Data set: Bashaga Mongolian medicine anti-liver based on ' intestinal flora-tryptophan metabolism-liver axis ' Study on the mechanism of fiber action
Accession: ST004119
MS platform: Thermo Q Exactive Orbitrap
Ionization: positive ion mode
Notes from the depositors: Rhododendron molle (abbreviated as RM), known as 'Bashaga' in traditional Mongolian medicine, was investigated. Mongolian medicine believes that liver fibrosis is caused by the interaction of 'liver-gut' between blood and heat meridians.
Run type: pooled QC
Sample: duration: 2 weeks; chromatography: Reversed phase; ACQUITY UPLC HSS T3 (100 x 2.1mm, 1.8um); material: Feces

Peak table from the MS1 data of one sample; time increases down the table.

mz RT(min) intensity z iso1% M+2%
513.3558 5.26 3.1e5 - - -
189.1276 5.26 3.0e5 - - -
287.2009 5.26 3.0e5 - - -
167.1069 5.26 2.9e5 - - -
679.4388 5.26 2.9e5 - - -
203.1068 5.26 2.8e5 - - -
291.2316 5.26 2.7e5 - - -
485.2882 5.26 2.7e5 - - -
217.1954 5.26 2.6e5 - - -
395.2947 5.26 2.4e5 - - -
547.3252 5.26 2.4e5 - - -
543.3297 5.26 2.3e5 - - -
589.2826 5.26 2.2e5 - - -
163.1119 5.26 2.2e5 - - -
229.1589 5.26 2.1e5 - - -
427.2844 5.26 2.1e5 - - -
429.2621 5.26 2.1e5 - - -
469.2945 5.26 2.0e5 - - -
241.1951 5.26 1.9e5 - - -
430.2632 5.26 1.9e5 - - -
482.3481 5.26 1.9e5 - - -
180.9900 5.26 1.7e5 - - -
443.2790 5.26 1.6e5 - - -
431.2781 5.26 1.6e5 - - -
273.1849 5.26 1.6e5 - - -
401.2313 5.26 1.6e5 - - -
570.2755 5.26 1.6e5 - - -
505.3148 5.26 1.5e5 - - -
281.2477 5.30 1.7e6 - - -
357.2605 5.30 1.4e6 - - -
344.3163 5.30 1.3e6 - - -
279.2320 5.30 1.2e6 1 23 -
487.2380 5.30 9.1e5 - - -
263.2372 5.30 6.6e5 - - -
299.2584 5.30 6.5e5 - - -
121.1016 5.30 4.9e5 - - -
163.1483 5.30 4.0e5 - - -
223.1693 5.30 3.7e5 - - -
193.1226 5.30 3.6e5 - - -
319.1902 5.30 3.4e5 - - -
187.1484 5.30 3.1e5 - - -
169.1226 5.30 2.7e5 - - -
151.1120 5.30 2.2e5 - - -
339.2519 5.30 2.1e5 - - -
205.1589 5.30 2.0e5 - - -
208.0606 5.30 1.5e5 - - -
158.1542 5.33 1.0e6 - - -
112.5201 5.33 2.9e5 - - -
439.3571 5.37 2.1e6 1 34 -
335.2580 5.37 1.7e6 - - -
447.3200 5.37 1.4e6 - - -
617.3308 5.37 1.0e6 1 29 -
317.2477 5.37 7.9e5 - - -
875.4761 5.37 5.9e5 1 49 -
421.3464 5.37 5.1e5 - - -
311.2216 5.37 4.5e5 - - -
399.3263 5.37 3.7e5 - - -
128.1437 5.37 3.7e5 - - -
351.2148 5.37 3.5e5 - - -
445.3314 5.37 3.4e5 - - -
457.2953 5.37 2.8e5 - - -
278.1961 5.37 2.8e5 - - -
341.2685 5.37 2.6e5 - - -
367.2461 5.37 2.4e5 - - -
409.3447 5.37 2.2e5 - - -
172.2061 5.37 1.8e5 - - -
442.3401 5.37 1.6e5 - - -
214.2530 5.37 1.6e5 - - -
651.2838 5.41 1.2e6 1 44 42
455.3157 5.41 1.0e6 1 34 -
425.3399 5.41 7.8e5 - - -
658.3276 5.41 6.2e5 - - -
443.3523 5.41 5.9e5 - - -
635.3160 5.41 5.6e5 - - -
177.1640 5.41 4.9e5 - - -
923.4999 5.41 4.6e5 - - -
482.3305 5.41 4.2e5 - - -
162.0552 5.41 2.9e5 - - -
306.1905 5.41 2.7e5 - - -
364.2330 5.41 1.7e5 - - -
453.3364 5.44 1.9e6 1 27 -
225.1487 5.44 1.1e6 - - -
318.1595 5.44 8.8e5 - - -
432.3102 5.44 6.9e5 - - -
346.6592 5.44 6.9e5 - - -
287.2774 5.44 5.9e5 - - -
305.1857 5.44 5.1e5 - - -
153.0112 5.44 5.0e5 - - -
328.2847 5.44 4.4e5 - - -
102.5361 5.44 4.4e5 - - -
186.2220 5.44 2.9e5 - - -
284.6455 5.44 2.6e5 - - -
467.3387 5.44 2.4e5 - - -
132.0354 5.44 1.7e5 - - -
120.0812 5.44 1.6e5 - - -
558.3852 5.48 2.2e6 1 31 -
330.3003 5.48 2.1e6 1 21 -
473.3265 5.48 1.7e6 1 30 -
470.2756 5.48 9.2e5 1 24 -
123.0407 5.48 7.2e5 - - -
167.0705 5.48 6.5e5 - - -
746.4161 5.48 5.9e5 1 36 -
184.0032 5.48 5.1e5 - - -
427.1731 5.48 5.0e5 - - -
751.3714 5.48 4.9e5 - - -
435.3252 5.48 4.2e5 - - -
563.3392 5.48 3.8e5 - - -
593.3326 5.48 3.2e5 - - -
149.0963 5.48 3.2e5 - - -
395.2945 5.48 2.7e5 - - -
281.2116 5.48 2.0e5 - - -
252.1233 5.48 1.8e5 - - -
393.2038 5.48 1.6e5 - - -
421.3063 5.51 1.3e6 - - -
457.3678 5.51 1.0e6 1 33 -
327.2684 5.51 3.0e5 - - -
193.0863 5.51 2.2e5 - - -
467.3008 5.51 1.8e5 - - -
541.3579 5.51 1.5e5 - - -
443.2888 5.55 1.8e6 1 27 -
450.4056 5.55 1.3e6 1 29 -
448.3249 5.55 9.9e5 1 36 -
466.3358 5.55 7.7e5 - - -
501.3211 5.55 5.6e5 - - -
475.2517 5.55 4.7e5 - - -
404.2995 5.55 4.5e5 - - -
309.2059 5.55 4.0e5 - - -
464.3199 5.55 2.7e5 - - -
483.3104 5.55 2.0e5 - - -
107.0861 5.59 8.1e5 - - -
277.1801 5.59 6.1e5 - - -
132.0810 5.59 4.2e5 - - -
262.1440 5.59 2.1e5 - - -
256.6476 5.59 1.6e5 - - -
226.1228 5.62 9.0e5 - - -
351.3373 5.62 6.8e5 1 17 -
264.1322 5.62 4.6e5 - - -
172.1697 5.62 3.3e5 - - -
405.3126 5.62 1.7e5 - - -
244.6381 5.62 1.6e5 - - -
156.1206 5.66 9.1e5 - - -
337.2522 5.66 8.3e5 - - -
112.5200 5.66 2.8e5 - - -
315.2532 5.69 1.7e6 1 18 -
337.2351 5.69 1.6e6 1 21 -
356.2796 5.69 1.5e6 - - -
284.3313 5.69 9.8e5 - - -
389.2689 5.69 7.6e5 - - -
415.2116 5.69 6.0e5 - - -
261.2215 5.69 4.9e5 - - -
469.3315 5.69 2.7e5 - - -
316.3212 5.69 2.5e5 - - -
470.3331 5.69 2.4e5 - - -
132.0354 5.69 2.2e5 - - -
486.2304 5.69 1.5e5 - - -
281.2477 5.73 2.4e6 1 18 -
339.2510 5.73 2.2e6 1 21 -
572.3644 5.73 2.0e6 1 24 -
403.2960 5.73 2.0e6 1 30 -
443.2889 5.73 1.8e6 - - -
382.2439 5.73 1.7e6 1 17 -
284.2950 5.73 1.3e6 - - -
245.2265 5.73 1.0e6 1 16 -
582.3429 5.73 1.0e6 - - -
385.2376 5.73 8.7e5 - - -
335.2195 5.73 8.1e5 - - -
330.2640 5.73 7.9e5 - - -
750.4039 5.73 7.2e5 - - -
455.3159 5.73 7.0e5 1 27 -
332.3161 5.73 6.7e5 - - -
307.2633 5.73 5.7e5 - - -
272.2949 5.73 5.2e5 - - -
540.2657 5.73 5.2e5 - - -
387.1992 5.73 4.5e5 - - -
200.2280 5.73 4.3e5 - - -
577.3194 5.73 4.2e5 - - -
642.3694 5.73 3.7e5 - - -
388.3060 5.73 3.3e5 - - -
161.1327 5.73 3.2e5 - - -
179.1433 5.73 3.2e5 - - -
175.1484 5.73 2.9e5 - - -
200.2294 5.73 2.9e5 - - -
487.3421 5.73 2.8e5 - - -
240.2686 5.73 2.6e5 - - -
437.3414 5.73 2.6e5 - - -
409.2568 5.73 2.2e5 - - -
555.3381 5.73 2.2e5 - - -
399.3260 5.73 2.2e5 - - -
369.2620 5.73 2.1e5 - - -
329.2477 5.73 2.1e5 - - -
243.2110 5.73 2.1e5 - - -
197.1539 5.73 1.9e5 - - -
151.1120 5.73 1.8e5 - - -
211.1694 5.73 1.8e5 - - -
432.3202 5.73 1.7e5 - - -
199.1696 5.73 1.6e5 - - -
515.3712 5.73 1.6e5 - - -
513.3564 5.73 1.5e5 - - -
165.1277 5.73 1.5e5 - - -
248.1489 5.73 1.5e5 - - -
